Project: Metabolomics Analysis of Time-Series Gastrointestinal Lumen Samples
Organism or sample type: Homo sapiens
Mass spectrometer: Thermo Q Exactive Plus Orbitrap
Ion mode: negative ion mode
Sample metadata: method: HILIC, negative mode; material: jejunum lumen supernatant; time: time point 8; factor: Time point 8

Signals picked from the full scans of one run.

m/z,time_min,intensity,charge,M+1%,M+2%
117.018,2.97,2.0e5,-,-,-
204.065,2.97,1.5e5,-,-,-
185.044,2.97,1.3e5,-,-,-
85.003,2.97,1.0e5,-,-,-
197.081,2.97,9.5e4,-,-,-
254.066,2.97,4.6e5,1,13,-
263.022,2.97,2.4e5,1,15,-
192.065,2.97,2.0e5,-,-,-
98.938,2.97,1.7e5,-,-,-
240.134,2.97,1.7e5,-,-,-
220.060,2.97,1.5e5,-,-,-
115.013,2.97,1.4e5,-,-,-
165.039,2.97,1.2e5,-,-,-
210.076,2.97,9.3e4,-,-,-
349.118,2.98,3.6e5,-,-,-
154.013,2.98,2.4e5,-,-,-
111.007,2.98,1.5e5,-,-,-
153.018,3.00,2.9e5,-,-,-
84.007,3.00,2.5e5,-,-,-
243.026,3.00,1.5e5,-,-,-
96.958,3.00,1.4e5,-,-,-
255.086,3.00,9.5e4,-,-,-
164.985,3.00,3.4e5,-,-,-
119.030,3.00,3.2e5,-,-,-
276.111,3.00,1.2e5,-,-,-
118.034,3.00,9.4e4,-,-,-
226.995,3.01,9.3e4,-,-,-
225.076,3.02,4.6e5,1,13,-
134.893,3.02,2.1e5,-,-,-
99.924,3.02,9.1e4,-,-,-
112.984,3.03,4.8e5,-,-,-
241.118,3.03,1.5e5,-,-,-
116.927,3.05,5.1e5,-,-,-
157.049,3.05,4.6e5,1,9,-
169.832,3.05,3.4e5,-,-,-
80.964,3.05,3.3e5,-,-,-
167.835,3.05,3.1e5,-,-,-
113.059,3.05,1.4e5,-,-,-
221.902,3.05,1.1e5,-,-,-
197.021,3.06,1.3e5,-,-,-
